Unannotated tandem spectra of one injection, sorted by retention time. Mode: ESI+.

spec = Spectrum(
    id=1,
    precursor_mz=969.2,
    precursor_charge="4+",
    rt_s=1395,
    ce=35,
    ms2=[(923.1, 73), (924.0, 33), (937.3, 27), (938.2, 22), (940.5, 27), (944.5, 23), (945.4, 22), (947.5, 21), (1139.0, 25), (1139.9, 24), (1186.8, 34), (1192.0, 37), (1193.0, 19), (1201.0, 78), (1201.8, 100), (1202.7, 23), (1250.5, 20), (1259.6, 32)]
)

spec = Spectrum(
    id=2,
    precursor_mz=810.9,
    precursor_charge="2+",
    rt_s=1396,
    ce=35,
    ms2=[(665.8, 18), (666.4, 8), (667.1, 7), (680.1, 88), (681.0, 14), (722.7, 18), (727.6, 9), (736.4, 80), (737.1, 100), (788.3, 24), (793.3, 12), (994.6, 6), (1065.5, 12), (1066.5, 7), (1164.5, 31), (1165.5, 18), (1221.5, 12), (1222.6, 8)]
)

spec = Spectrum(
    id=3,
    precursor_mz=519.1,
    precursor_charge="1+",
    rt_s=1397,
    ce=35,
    ms2=[(271.1, 100), (272.2, 13), (433.1, 4)]
)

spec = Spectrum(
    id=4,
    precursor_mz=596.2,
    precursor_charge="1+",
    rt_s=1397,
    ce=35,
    ms2=[(177.2, 27), (367.2, 15), (385.0, 35), (393.3, 2), (402.3, 2), (410.2, 2), (411.2, 15), (414.3, 1), (519.2, 3), (559.8, 7), (560.4, 8), (561.1, 100), (578.4, 20)]
)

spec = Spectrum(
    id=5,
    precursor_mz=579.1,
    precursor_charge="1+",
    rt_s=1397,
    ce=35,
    ms2=[(177.2, 24), (273.1, 55), (315.2, 14), (322.1, 13), (335.3, 11), (339.2, 11), (367.4, 35), (368.3, 10), (381.1, 13), (385.1, 13), (393.1, 12), (448.3, 11), (543.3, 30), (547.3, 11), (548.7, 12), (549.7, 18), (559.9, 16), (561.0, 100)]
)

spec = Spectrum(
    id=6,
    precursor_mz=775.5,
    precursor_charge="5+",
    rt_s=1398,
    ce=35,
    ms2=[(749.9, 14), (751.2, 4), (898.1, 4), (919.7, 3), (927.0, 17), (927.7, 7), (930.1, 6), (933.2, 3), (936.6, 20), (937.3, 41), (940.6, 4), (941.4, 13), (942.3, 7), (944.8, 100), (945.5, 66), (947.6, 4), (951.3, 6), (952.3, 38)]
)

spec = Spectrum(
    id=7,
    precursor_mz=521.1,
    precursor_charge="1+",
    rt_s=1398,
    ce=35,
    ms2=[(153.1, 4), (195.1, 2), (271.1, 99), (272.2, 21), (273.2, 100), (274.1, 10), (297.1, 6), (315.1, 9), (339.2, 3), (381.2, 7), (382.1, 1), (383.2, 2), (401.1, 2), (433.1, 6), (467.1, 1), (485.1, 7), (503.1, 7), (504.1, 2)]
)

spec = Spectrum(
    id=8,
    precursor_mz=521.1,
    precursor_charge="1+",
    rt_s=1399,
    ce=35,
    ms2=[(153.1, 4), (179.1, 1), (195.1, 3), (271.2, 67), (272.2, 13), (273.1, 100), (274.2, 8), (297.2, 5), (315.2, 8), (339.3, 4), (381.2, 7), (382.2, 1), (383.2, 3), (401.0, 1), (433.1, 4), (485.1, 6), (503.1, 10), (504.2, 2)]
)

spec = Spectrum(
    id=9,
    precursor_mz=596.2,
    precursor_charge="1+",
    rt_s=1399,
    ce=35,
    ms2=[(177.2, 33), (367.1, 19), (382.4, 1), (383.4, 1), (385.0, 34), (393.2, 2), (402.9, 1), (411.1, 19), (414.4, 2), (432.3, 1), (519.2, 3), (559.3, 1), (560.3, 22), (561.0, 100), (576.9, 1), (578.4, 16), (579.1, 1)]
)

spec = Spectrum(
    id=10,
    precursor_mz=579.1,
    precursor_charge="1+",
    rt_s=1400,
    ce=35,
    ms2=[(177.2, 76), (195.2, 16), (273.2, 30), (315.1, 14), (316.3, 13), (335.2, 14), (367.2, 80), (368.3, 11), (385.1, 30), (411.0, 19), (436.6, 12), (519.3, 11), (543.1, 20), (547.4, 16), (550.6, 8), (560.3, 19), (561.1, 100), (569.7, 12)]
)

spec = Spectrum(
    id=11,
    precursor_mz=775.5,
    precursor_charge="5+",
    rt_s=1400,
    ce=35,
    ms2=[(749.8, 5), (750.7, 3), (752.3, 3), (756.1, 4), (761.3, 3), (894.3, 3), (901.4, 3), (922.6, 3), (926.7, 4), (927.3, 11), (937.0, 58), (937.9, 11), (941.2, 14), (942.0, 8), (944.7, 76), (945.5, 100), (951.7, 22), (952.5, 17)]
)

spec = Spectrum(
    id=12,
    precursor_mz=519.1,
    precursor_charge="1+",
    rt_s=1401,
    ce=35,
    ms2=[(271.1, 100), (272.2, 14), (433.0, 4)]
)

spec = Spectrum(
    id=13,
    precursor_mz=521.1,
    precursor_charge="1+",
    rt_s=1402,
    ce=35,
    ms2=[(153.0, 5), (179.1, 2), (195.2, 2), (271.2, 42), (272.3, 10), (273.1, 100), (274.1, 8), (297.2, 5), (315.1, 8), (339.2, 5), (381.1, 7), (382.2, 1), (383.1, 3), (401.1, 1), (433.0, 2), (485.2, 5), (503.1, 9), (504.1, 2)]
)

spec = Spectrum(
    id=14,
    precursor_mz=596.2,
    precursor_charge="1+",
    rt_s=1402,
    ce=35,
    ms2=[(177.1, 36), (195.1, 1), (217.4, 1), (367.2, 17), (384.5, 4), (385.1, 28), (393.1, 2), (410.5, 3), (411.1, 18), (414.3, 2), (432.1, 3), (519.1, 3), (559.3, 3), (560.3, 18), (561.0, 100), (578.4, 16)]
)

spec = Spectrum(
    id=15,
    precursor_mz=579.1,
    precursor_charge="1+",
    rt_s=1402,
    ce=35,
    ms2=[(177.1, 39), (193.8, 10), (195.3, 9), (229.7, 8), (315.2, 15), (367.3, 95), (385.3, 12), (400.2, 14), (411.1, 16), (530.9, 21), (534.2, 10), (543.4, 10), (547.2, 27), (549.0, 13), (549.8, 25), (556.4, 8), (560.9, 100), (569.5, 13)]
)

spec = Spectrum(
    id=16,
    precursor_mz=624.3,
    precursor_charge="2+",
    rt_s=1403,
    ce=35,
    ms2=[(292.2, 11), (380.2, 32), (381.3, 10), (389.0, 13), (395.4, 20), (413.3, 53), (461.0, 34), (461.9, 13), (470.1, 100), (543.0, 50), (551.0, 55), (593.4, 16), (601.0, 14), (607.3, 98), (763.3, 22), (813.2, 27), (939.2, 26), (959.0, 15)]
)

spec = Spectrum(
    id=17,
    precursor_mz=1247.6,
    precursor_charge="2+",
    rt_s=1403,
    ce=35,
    ms2=[(421.3, 36), (439.4, 59), (565.2, 60), (583.1, 33), (597.3, 97), (601.1, 46), (615.3, 45), (633.3, 30), (741.2, 40), (759.0, 58), (763.1, 15), (777.0, 73), (908.8, 15), (939.1, 100), (970.3, 15), (1085.1, 23), (1101.1, 39), (1226.5, 17)]
)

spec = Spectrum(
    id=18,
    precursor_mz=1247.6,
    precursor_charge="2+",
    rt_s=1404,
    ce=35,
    ms2=[(421.3, 62), (439.3, 46), (457.2, 21), (565.3, 37), (583.2, 36), (597.4, 41), (601.2, 47), (615.2, 37), (632.8, 15), (723.3, 24), (741.3, 25), (747.0, 17), (758.9, 42), (777.0, 39), (938.8, 21), (939.4, 100), (1084.9, 24), (1101.2, 52)]
)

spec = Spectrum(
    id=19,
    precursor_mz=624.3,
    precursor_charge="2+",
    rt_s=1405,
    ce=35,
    ms2=[(380.0, 16), (381.3, 11), (395.2, 15), (413.3, 50), (455.0, 9), (460.9, 24), (462.0, 15), (470.0, 75), (470.7, 12), (543.0, 43), (551.1, 48), (601.1, 12), (607.3, 100), (763.1, 20), (777.1, 18), (813.1, 19), (939.1, 20), (959.1, 18)]
)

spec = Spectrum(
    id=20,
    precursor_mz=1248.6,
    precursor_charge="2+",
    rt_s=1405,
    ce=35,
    ms2=[(421.4, 24), (439.3, 30), (457.0, 12), (565.3, 24), (579.3, 12), (583.1, 31), (597.2, 33), (601.1, 44), (615.1, 32), (633.1, 13), (741.1, 27), (747.2, 16), (759.0, 35), (776.9, 22), (939.0, 100), (940.1, 18), (1085.0, 22), (1101.1, 34)]
)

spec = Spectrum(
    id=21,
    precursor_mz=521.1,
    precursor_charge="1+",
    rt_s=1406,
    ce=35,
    ms2=[(153.0, 4), (195.2, 3), (271.1, 94), (272.2, 18), (273.2, 100), (274.3, 12), (297.2, 6), (315.1, 9), (339.1, 4), (381.2, 6), (382.3, 1), (383.2, 3), (433.1, 6), (467.1, 1), (485.2, 5), (501.3, 1), (503.1, 11), (504.2, 3)]
)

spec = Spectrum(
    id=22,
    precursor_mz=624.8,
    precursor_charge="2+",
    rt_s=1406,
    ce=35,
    ms2=[(380.0, 14), (395.3, 15), (413.2, 45), (414.3, 10), (461.0, 23), (462.1, 21), (470.2, 100), (543.1, 66), (551.1, 59), (593.3, 10), (601.1, 12), (607.3, 67), (608.3, 23), (763.1, 18), (777.1, 13), (813.1, 20), (939.1, 24), (959.1, 13)]
)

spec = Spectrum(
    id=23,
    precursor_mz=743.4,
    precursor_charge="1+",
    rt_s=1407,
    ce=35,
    ms2=[(224.9, 11), (275.2, 24), (285.2, 13), (303.2, 34), (321.1, 51), (339.0, 41), (357.1, 60), (386.7, 12), (501.2, 12), (518.7, 21), (545.2, 15), (563.0, 21), (656.0, 9), (693.7, 11), (706.8, 9), (707.5, 18), (724.5, 14), (725.2, 100)]
)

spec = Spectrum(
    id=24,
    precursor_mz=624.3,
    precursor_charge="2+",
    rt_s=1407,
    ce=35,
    ms2=[(380.1, 11), (381.3, 10), (395.3, 11), (411.2, 10), (413.2, 51), (460.9, 18), (462.1, 12), (470.2, 56), (543.0, 27), (551.2, 40), (593.4, 11), (601.1, 13), (607.3, 100), (608.4, 10), (763.0, 12), (813.2, 18), (939.1, 19), (959.0, 15)]
)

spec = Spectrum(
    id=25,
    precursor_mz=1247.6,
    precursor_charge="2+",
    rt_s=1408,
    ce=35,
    ms2=[(421.5, 61), (439.3, 30), (565.2, 25), (583.1, 34), (597.2, 41), (601.0, 41), (633.2, 19), (723.4, 15), (741.3, 20), (747.2, 14), (758.7, 16), (759.4, 39), (795.0, 16), (939.1, 100), (1085.1, 17), (1101.0, 30), (1102.1, 15), (1293.6, 23)]
)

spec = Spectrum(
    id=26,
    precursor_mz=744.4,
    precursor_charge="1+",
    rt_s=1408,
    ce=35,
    ms2=[(275.2, 24), (285.2, 8), (303.2, 31), (321.0, 52), (338.9, 55), (357.0, 62), (357.9, 13), (369.0, 15), (387.0, 12), (501.2, 10), (518.7, 26), (545.2, 21), (562.9, 15), (580.8, 11), (707.3, 20), (724.5, 18), (725.2, 100), (726.2, 19)]
)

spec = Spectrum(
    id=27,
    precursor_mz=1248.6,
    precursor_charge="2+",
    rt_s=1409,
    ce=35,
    ms2=[(421.5, 34), (439.3, 85), (475.4, 41), (583.1, 73), (597.4, 76), (600.7, 34), (615.0, 33), (741.2, 37), (747.3, 44), (759.1, 44), (763.0, 32), (777.1, 80), (938.7, 37), (939.3, 100), (940.2, 31), (1085.2, 42), (1101.2, 51), (1102.3, 31)]
)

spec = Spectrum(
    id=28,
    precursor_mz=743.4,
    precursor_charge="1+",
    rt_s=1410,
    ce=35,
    ms2=[(225.1, 9), (275.1, 34), (285.1, 8), (303.3, 16), (321.1, 55), (338.9, 37), (356.3, 12), (357.2, 68), (369.0, 20), (387.0, 34), (501.3, 11), (518.9, 16), (545.3, 19), (563.1, 31), (607.4, 12), (693.6, 14), (707.1, 22), (725.0, 100)]
)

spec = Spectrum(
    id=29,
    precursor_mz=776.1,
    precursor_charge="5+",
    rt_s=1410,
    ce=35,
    ms2=[(733.0, 4), (756.1, 5), (898.3, 4), (912.6, 3), (927.0, 10), (927.7, 4), (930.2, 3), (936.6, 15), (937.3, 28), (938.3, 8), (940.3, 3), (941.4, 11), (942.5, 4), (944.3, 5), (945.0, 100), (945.8, 26), (951.8, 20), (952.5, 12)]
)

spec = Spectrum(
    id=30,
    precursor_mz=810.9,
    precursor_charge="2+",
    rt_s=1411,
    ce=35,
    ms2=[(665.8, 14), (666.6, 18), (680.1, 100), (681.1, 23), (722.7, 34), (728.0, 12), (736.4, 99), (737.2, 91), (788.1, 24), (789.0, 10), (793.3, 18), (994.5, 7), (1065.6, 12), (1066.5, 10), (1164.6, 28), (1165.7, 20), (1221.7, 11), (1222.7, 9)]
)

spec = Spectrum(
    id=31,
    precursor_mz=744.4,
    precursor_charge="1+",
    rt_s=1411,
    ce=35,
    ms2=[(225.0, 11), (275.3, 20), (303.1, 15), (304.0, 12), (321.0, 38), (322.1, 11), (338.9, 51), (339.9, 10), (356.0, 12), (357.0, 69), (386.7, 15), (518.7, 13), (545.0, 18), (607.4, 13), (693.7, 22), (707.1, 32), (724.9, 100), (725.7, 26)]
)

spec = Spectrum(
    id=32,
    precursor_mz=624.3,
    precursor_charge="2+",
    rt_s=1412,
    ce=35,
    ms2=[(195.2, 6), (292.2, 5), (373.2, 5), (379.5, 4), (380.3, 3), (381.3, 8), (395.3, 24), (411.4, 7), (413.2, 57), (414.3, 6), (461.0, 4), (470.0, 12), (551.2, 7), (593.4, 17), (607.3, 100), (608.5, 14), (776.8, 6), (813.2, 4)]
)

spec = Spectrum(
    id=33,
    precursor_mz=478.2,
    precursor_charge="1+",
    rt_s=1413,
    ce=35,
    ms2=[(135.2, 5), (177.1, 7), (195.1, 100), (196.3, 6), (213.0, 12), (231.0, 47), (249.0, 72), (285.1, 6), (303.1, 17), (321.1, 13), (381.2, 19), (407.1, 46), (408.2, 5), (425.0, 81), (426.1, 5), (442.3, 17), (443.0, 79), (444.1, 7)]
)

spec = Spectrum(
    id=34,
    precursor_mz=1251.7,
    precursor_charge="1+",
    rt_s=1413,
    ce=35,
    ms2=[(405.5, 10), (423.4, 100), (441.2, 34), (581.4, 34), (584.7, 18), (599.2, 65), (605.0, 9), (617.3, 43), (635.1, 13), (742.9, 8), (766.5, 12), (778.8, 8), (924.2, 9), (1020.0, 13), (1020.7, 8), (1103.1, 20), (1104.2, 17), (1105.2, 65)]
)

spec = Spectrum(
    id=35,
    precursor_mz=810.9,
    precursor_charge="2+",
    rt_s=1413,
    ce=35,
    ms2=[(665.9, 12), (666.5, 9), (680.1, 59), (681.0, 13), (722.7, 24), (727.7, 10), (736.6, 100), (737.6, 25), (787.9, 12), (788.5, 11), (792.7, 5), (793.8, 9), (1065.5, 9), (1066.5, 7), (1164.6, 21), (1165.6, 14), (1221.6, 8), (1222.6, 7)]
)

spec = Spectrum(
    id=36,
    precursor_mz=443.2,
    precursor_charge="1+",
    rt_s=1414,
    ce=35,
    ms2=[(127.0, 7), (135.1, 4), (138.9, 3), (163.1, 4), (177.2, 2), (195.2, 8), (212.9, 4), (231.1, 32), (241.0, 3), (249.1, 55), (258.9, 11), (293.2, 8), (294.4, 3), (295.2, 21), (303.1, 3), (381.2, 9), (407.3, 23), (425.1, 100)]
)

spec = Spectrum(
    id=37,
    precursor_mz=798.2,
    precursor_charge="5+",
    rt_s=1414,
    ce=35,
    ms2=[(778.7, 3), (940.6, 3), (944.7, 3), (950.9, 3), (953.7, 4), (954.9, 6), (955.8, 12), (958.3, 5), (961.0, 6), (961.9, 6), (962.7, 3), (965.6, 100), (969.6, 9), (970.4, 3), (972.9, 33), (973.6, 75), (980.1, 13), (980.8, 12)]
)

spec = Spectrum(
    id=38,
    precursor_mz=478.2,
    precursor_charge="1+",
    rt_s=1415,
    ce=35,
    ms2=[(135.1, 6), (177.2, 8), (195.1, 100), (196.2, 5), (212.9, 10), (231.0, 45), (249.0, 64), (263.2, 4), (285.2, 4), (303.2, 14), (321.1, 10), (363.2, 3), (381.2, 16), (407.2, 41), (425.1, 60), (426.1, 7), (442.9, 95), (444.1, 7)]
)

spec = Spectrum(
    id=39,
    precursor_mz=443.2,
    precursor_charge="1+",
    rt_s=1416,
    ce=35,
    ms2=[(127.1, 7), (133.2, 1), (135.1, 2), (177.3, 2), (195.2, 11), (213.2, 5), (231.1, 31), (249.0, 61), (259.1, 4), (285.2, 2), (294.8, 6), (303.1, 4), (339.3, 2), (363.2, 2), (381.2, 7), (389.3, 2), (407.3, 15), (425.2, 100)]
)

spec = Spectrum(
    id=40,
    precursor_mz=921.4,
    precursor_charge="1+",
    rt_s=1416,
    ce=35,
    ms2=[(407.1, 23), (425.1, 16), (439.5, 23), (456.4, 29), (461.2, 41), (496.3, 17), (654.9, 31), (695.5, 11), (758.3, 11), (788.4, 9), (810.7, 32), (829.1, 76), (840.2, 8), (850.5, 54), (875.5, 38), (882.7, 100)]
)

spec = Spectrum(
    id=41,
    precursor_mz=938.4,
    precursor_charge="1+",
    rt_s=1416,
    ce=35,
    ms2=[(377.3, 29), (412.2, 100), (425.2, 27), (434.0, 22), (435.2, 12), (442.5, 27), (503.3, 11), (534.7, 86), (631.3, 69), (633.9, 26), (727.5, 71), (775.0, 76), (901.3, 72), (918.6, 52), (920.7, 44)]
)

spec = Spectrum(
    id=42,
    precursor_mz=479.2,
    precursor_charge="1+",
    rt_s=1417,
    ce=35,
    ms2=[(177.1, 7), (195.1, 94), (196.3, 14), (213.1, 7), (231.1, 43), (249.0, 67), (250.1, 8), (303.1, 15), (321.2, 9), (381.1, 16), (407.1, 35), (408.3, 8), (424.4, 10), (425.1, 58), (426.1, 12), (443.0, 100), (444.0, 16), (461.0, 6)]
)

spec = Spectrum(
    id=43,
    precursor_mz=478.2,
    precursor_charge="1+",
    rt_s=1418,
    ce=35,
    ms2=[(135.1, 6), (177.1, 9), (195.1, 100), (196.2, 6), (213.1, 13), (231.0, 51), (249.0, 90), (303.2, 12), (321.1, 7), (363.2, 7), (381.2, 14), (389.3, 5), (407.1, 51), (424.4, 8), (425.0, 72), (426.0, 9), (442.3, 16), (443.0, 93)]
)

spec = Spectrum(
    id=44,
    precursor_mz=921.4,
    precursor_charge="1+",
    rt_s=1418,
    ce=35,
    ms2=[(382.2, 54), (443.2, 49), (461.1, 100), (479.1, 36), (521.4, 16), (544.2, 54), (553.1, 44), (601.4, 16), (609.7, 14), (631.9, 59), (675.9, 67), (690.6, 58), (713.3, 34), (764.7, 31), (769.3, 9), (806.1, 25), (830.1, 25), (904.7, 16)]
)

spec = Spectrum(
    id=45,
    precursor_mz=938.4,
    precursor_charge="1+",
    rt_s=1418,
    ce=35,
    ms2=[(367.1, 6), (379.4, 7), (437.4, 8), (478.3, 13), (479.7, 8), (631.0, 9), (632.2, 9), (633.8, 41), (676.9, 20), (677.9, 32), (775.2, 100), (775.9, 16), (823.0, 12), (862.5, 13), (875.3, 5), (899.3, 11)]
)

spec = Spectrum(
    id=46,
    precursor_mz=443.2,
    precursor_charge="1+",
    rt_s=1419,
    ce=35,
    ms2=[(127.1, 8), (135.2, 3), (139.2, 2), (183.2, 4), (195.1, 9), (213.2, 5), (231.0, 30), (235.1, 2), (249.1, 51), (291.3, 2), (294.9, 4), (303.2, 4), (321.4, 2), (339.2, 2), (381.3, 7), (389.3, 4), (407.2, 22), (425.1, 100)]
)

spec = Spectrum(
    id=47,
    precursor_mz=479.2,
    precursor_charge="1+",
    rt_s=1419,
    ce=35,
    ms2=[(177.1, 8), (195.1, 100), (196.1, 9), (213.1, 9), (231.0, 51), (249.0, 80), (285.2, 4), (303.2, 15), (321.2, 9), (381.2, 13), (407.1, 32), (408.2, 9), (423.9, 4), (425.1, 58), (426.2, 14), (442.3, 17), (443.1, 99), (444.1, 13)]
)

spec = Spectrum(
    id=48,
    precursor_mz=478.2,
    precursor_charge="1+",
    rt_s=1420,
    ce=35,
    ms2=[(135.2, 5), (177.2, 9), (195.1, 100), (196.3, 6), (213.2, 8), (231.0, 50), (249.0, 70), (285.1, 5), (303.1, 13), (321.1, 10), (381.2, 16), (407.2, 48), (424.3, 9), (425.1, 60), (426.2, 5), (442.4, 16), (443.1, 65), (444.1, 8)]
)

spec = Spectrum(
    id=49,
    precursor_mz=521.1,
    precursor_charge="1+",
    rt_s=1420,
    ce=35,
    ms2=[(195.1, 13), (271.1, 23), (273.1, 100), (274.2, 4), (297.2, 21), (315.1, 38), (316.1, 2), (339.2, 20), (363.3, 4), (365.1, 3), (381.2, 30), (382.2, 2), (383.2, 11), (467.1, 5), (485.1, 34), (486.2, 3), (503.0, 63), (504.1, 7)]
)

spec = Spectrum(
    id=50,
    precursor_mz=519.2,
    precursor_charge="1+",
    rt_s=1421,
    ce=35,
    ms2=[(269.2, 2), (271.1, 100), (272.2, 19), (307.2, 4), (313.2, 1), (432.9, 2), (434.1, 1), (483.3, 5), (501.0, 9)]
)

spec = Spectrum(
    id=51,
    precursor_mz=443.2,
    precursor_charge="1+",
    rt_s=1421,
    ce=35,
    ms2=[(127.1, 5), (133.2, 2), (183.0, 3), (195.0, 5), (213.1, 7), (231.2, 24), (249.1, 51), (259.1, 4), (285.1, 3), (295.0, 7), (303.3, 6), (381.3, 8), (399.4, 11), (400.3, 4), (406.9, 17), (423.6, 4), (425.1, 100), (426.5, 3)]
)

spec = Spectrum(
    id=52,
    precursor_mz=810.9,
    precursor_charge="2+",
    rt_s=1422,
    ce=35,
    ms2=[(665.9, 17), (666.7, 8), (680.1, 100), (681.0, 16), (722.4, 14), (723.2, 11), (727.8, 7), (736.4, 75), (737.1, 94), (788.1, 23), (793.4, 6), (794.1, 6), (1065.5, 14), (1066.7, 7), (1164.6, 22), (1165.5, 18), (1221.6, 12), (1222.7, 9)]
)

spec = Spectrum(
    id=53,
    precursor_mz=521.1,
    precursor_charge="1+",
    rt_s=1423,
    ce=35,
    ms2=[(195.2, 12), (271.1, 29), (272.3, 6), (273.2, 100), (274.2, 5), (297.2, 25), (315.1, 43), (316.2, 2), (339.1, 24), (363.2, 3), (365.1, 4), (381.1, 35), (383.2, 11), (467.0, 5), (485.0, 39), (486.2, 3), (503.1, 64), (504.1, 10)]
)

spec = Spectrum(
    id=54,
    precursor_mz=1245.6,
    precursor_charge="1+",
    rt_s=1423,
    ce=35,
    ms2=[(419.4, 46), (437.4, 61), (455.2, 17), (595.4, 68), (598.8, 12), (613.2, 39), (631.0, 53), (738.9, 17), (756.9, 18), (774.5, 20), (775.1, 42), (793.0, 61), (937.0, 100), (938.9, 32), (1082.5, 25), (1083.3, 15), (1098.9, 16), (1155.0, 14)]
)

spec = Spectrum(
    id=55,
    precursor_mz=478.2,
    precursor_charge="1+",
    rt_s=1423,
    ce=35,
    ms2=[(135.1, 5), (177.2, 9), (195.1, 100), (196.1, 6), (213.1, 6), (231.1, 18), (249.0, 25), (303.2, 5), (321.2, 3), (363.1, 3), (381.2, 6), (407.1, 13), (425.0, 20), (426.2, 3), (442.3, 7), (443.0, 33), (444.0, 3), (460.6, 4)]
)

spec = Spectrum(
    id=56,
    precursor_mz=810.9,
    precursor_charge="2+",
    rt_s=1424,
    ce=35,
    ms2=[(666.1, 19), (680.2, 52), (681.1, 11), (722.7, 15), (723.5, 5), (727.9, 5), (736.7, 100), (737.6, 13), (788.0, 11), (788.9, 6), (793.3, 5), (994.5, 5), (1065.5, 8), (1066.6, 5), (1164.6, 15), (1165.5, 10), (1221.6, 6), (1222.7, 5)]
)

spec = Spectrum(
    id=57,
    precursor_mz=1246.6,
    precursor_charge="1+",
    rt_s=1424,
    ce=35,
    ms2=[(419.4, 48), (437.3, 93), (455.2, 39), (581.2, 29), (595.3, 75), (613.2, 61), (631.0, 100), (739.1, 40), (775.0, 81), (793.1, 69), (794.2, 21), (811.1, 24), (936.5, 33), (937.1, 87), (938.1, 43), (939.1, 26), (1083.1, 53), (1099.2, 54)]
)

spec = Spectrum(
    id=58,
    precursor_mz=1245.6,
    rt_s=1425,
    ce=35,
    ms2=[(419.4, 36), (437.4, 52), (455.2, 20), (581.2, 16), (595.3, 49), (599.2, 19), (613.2, 40), (631.1, 44), (739.1, 19), (745.2, 10), (756.9, 15), (775.2, 53), (793.1, 54), (811.0, 21), (937.1, 100), (939.3, 23), (1083.2, 23), (1099.0, 36)]
)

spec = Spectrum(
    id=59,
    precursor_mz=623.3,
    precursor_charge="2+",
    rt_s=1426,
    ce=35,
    ms2=[(282.2, 7), (379.1, 19), (388.4, 6), (397.2, 16), (411.4, 6), (455.1, 11), (460.1, 20), (461.1, 11), (469.1, 100), (470.1, 7), (542.1, 23), (550.0, 27), (599.2, 26), (607.4, 9), (761.1, 22), (775.0, 29), (811.1, 16), (937.1, 33)]
)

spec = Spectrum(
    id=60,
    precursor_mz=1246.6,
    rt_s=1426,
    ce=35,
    ms2=[(419.4, 38), (437.3, 65), (455.1, 44), (581.1, 16), (595.3, 45), (612.9, 31), (631.1, 74), (739.2, 26), (756.9, 28), (775.0, 59), (793.0, 68), (811.1, 22), (936.5, 16), (937.2, 100), (938.3, 28), (939.0, 29), (1083.2, 40), (1099.2, 44)]
)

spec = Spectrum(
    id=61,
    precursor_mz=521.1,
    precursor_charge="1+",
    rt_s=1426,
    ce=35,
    ms2=[(195.2, 13), (271.2, 58), (272.2, 13), (273.2, 100), (274.2, 5), (297.2, 25), (315.2, 37), (339.2, 17), (363.3, 5), (381.2, 26), (382.1, 3), (383.1, 12), (467.1, 4), (484.5, 4), (485.1, 31), (486.2, 4), (503.1, 56), (504.2, 13)]
)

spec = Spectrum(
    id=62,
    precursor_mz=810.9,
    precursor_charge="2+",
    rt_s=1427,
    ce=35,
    ms2=[(666.0, 21), (667.0, 8), (680.1, 100), (681.1, 19), (722.7, 21), (723.4, 7), (727.4, 5), (728.1, 5), (736.4, 96), (737.2, 81), (788.3, 20), (793.5, 12), (1065.5, 10), (1066.6, 6), (1164.6, 24), (1165.6, 21), (1221.6, 10), (1222.6, 10)]
)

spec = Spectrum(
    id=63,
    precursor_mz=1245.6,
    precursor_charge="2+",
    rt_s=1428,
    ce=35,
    ms2=[(419.4, 51), (437.4, 68), (455.5, 13), (581.3, 16), (595.3, 68), (613.0, 35), (631.0, 63), (739.1, 17), (775.1, 65), (793.1, 52), (811.1, 22), (921.1, 14), (936.6, 16), (937.2, 100), (938.9, 34), (1082.7, 16), (1083.3, 15), (1099.0, 35)]
)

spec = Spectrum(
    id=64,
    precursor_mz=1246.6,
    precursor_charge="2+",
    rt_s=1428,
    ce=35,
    ms2=[(419.4, 29), (437.3, 66), (455.1, 23), (595.4, 45), (599.3, 19), (613.2, 28), (631.1, 43), (739.2, 18), (757.0, 16), (775.0, 61), (793.2, 47), (811.1, 22), (937.1, 100), (938.1, 20), (939.0, 27), (1082.6, 21), (1083.2, 20), (1099.1, 39)]
)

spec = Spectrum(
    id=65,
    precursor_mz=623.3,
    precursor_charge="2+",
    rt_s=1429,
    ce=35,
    ms2=[(379.2, 21), (388.1, 16), (397.1, 19), (411.5, 10), (459.9, 20), (460.9, 14), (469.0, 100), (469.7, 22), (542.1, 23), (550.0, 44), (599.2, 16), (607.4, 8), (631.0, 8), (761.2, 29), (775.0, 26), (811.2, 17), (937.1, 41), (957.0, 10)]
)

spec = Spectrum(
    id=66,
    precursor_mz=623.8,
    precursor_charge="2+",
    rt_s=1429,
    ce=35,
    ms2=[(379.2, 28), (395.4, 12), (397.0, 15), (413.3, 29), (460.2, 20), (461.2, 16), (469.1, 100), (470.0, 22), (542.2, 41), (550.2, 57), (593.2, 12), (599.0, 18), (607.3, 56), (761.2, 15), (775.1, 34), (811.3, 19), (937.1, 34), (938.1, 12)]
)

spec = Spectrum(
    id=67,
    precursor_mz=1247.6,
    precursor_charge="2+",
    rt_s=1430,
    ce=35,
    ms2=[(419.3, 26), (437.3, 50), (455.2, 29), (595.3, 34), (596.3, 15), (613.1, 25), (631.4, 64), (756.9, 15), (775.1, 72), (793.1, 55), (794.2, 17), (811.2, 21), (937.0, 100), (938.2, 51), (939.1, 26), (1083.1, 47), (1099.1, 43), (1100.2, 14)]
)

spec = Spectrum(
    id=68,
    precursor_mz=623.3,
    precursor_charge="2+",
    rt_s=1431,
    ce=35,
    ms2=[(379.1, 23), (397.2, 15), (411.5, 14), (437.3, 10), (454.1, 9), (455.2, 14), (460.0, 34), (461.0, 14), (469.1, 100), (542.1, 31), (550.0, 51), (581.1, 12), (599.1, 33), (607.4, 21), (761.0, 32), (775.0, 33), (811.1, 22), (937.1, 47)]
)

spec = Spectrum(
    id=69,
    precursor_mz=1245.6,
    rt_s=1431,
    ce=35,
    ms2=[(419.4, 54), (437.3, 100), (455.3, 21), (581.2, 18), (595.4, 58), (599.1, 16), (613.3, 23), (631.2, 37), (739.2, 20), (757.0, 12), (775.3, 45), (777.0, 12), (793.1, 59), (811.1, 26), (936.9, 94), (938.7, 28), (1083.2, 18), (1099.1, 37)]
)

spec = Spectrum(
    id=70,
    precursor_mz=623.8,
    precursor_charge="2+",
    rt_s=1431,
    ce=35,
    ms2=[(379.3, 17), (381.0, 15), (388.2, 14), (395.3, 23), (397.1, 14), (413.3, 71), (460.3, 18), (461.2, 18), (469.3, 100), (542.2, 28), (550.0, 33), (593.4, 18), (599.2, 22), (607.4, 100), (761.0, 19), (775.1, 27), (811.1, 18), (937.1, 22)]
)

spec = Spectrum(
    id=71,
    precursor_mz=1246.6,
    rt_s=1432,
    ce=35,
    ms2=[(419.4, 33), (437.3, 81), (455.3, 35), (581.0, 18), (595.4, 69), (596.4, 19), (631.0, 85), (739.0, 19), (756.9, 33), (775.2, 56), (793.2, 78), (937.0, 100), (938.0, 49), (939.1, 41), (1083.1, 35), (1084.1, 18), (1099.3, 21), (1100.3, 16)]
)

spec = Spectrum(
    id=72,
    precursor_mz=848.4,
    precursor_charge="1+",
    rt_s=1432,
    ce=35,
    ms2=[(275.1, 4), (285.3, 2), (303.1, 9), (321.1, 16), (339.0, 15), (345.1, 3), (357.2, 14), (439.3, 2), (473.2, 9), (533.1, 5), (551.1, 12), (565.2, 4), (568.4, 2), (569.2, 21), (587.2, 50), (605.2, 100), (606.1, 2), (813.1, 6)]
)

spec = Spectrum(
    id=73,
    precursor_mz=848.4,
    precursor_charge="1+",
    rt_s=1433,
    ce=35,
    ms2=[(275.3, 6), (285.2, 4), (303.2, 7), (321.2, 12), (327.2, 3), (339.1, 13), (345.2, 4), (357.2, 11), (437.2, 3), (473.3, 8), (533.2, 5), (551.2, 14), (565.0, 3), (569.1, 20), (587.2, 51), (605.1, 100), (606.3, 3), (813.1, 6)]
)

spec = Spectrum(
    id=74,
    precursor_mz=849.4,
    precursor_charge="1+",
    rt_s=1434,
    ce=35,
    ms2=[(275.2, 6), (285.2, 5), (303.2, 9), (321.0, 15), (339.0, 18), (345.1, 5), (357.0, 12), (473.2, 12), (533.2, 4), (551.1, 14), (565.1, 3), (569.1, 27), (570.2, 6), (587.1, 58), (588.1, 12), (605.1, 100), (606.2, 26), (813.2, 5)]
)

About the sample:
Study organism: Glycine max
MS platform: LTQ-FT (Thermo Fisher Scientific)
Sample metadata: tissue: green seed; organism: Glycine max; cultivar: Tanbakuro
Project: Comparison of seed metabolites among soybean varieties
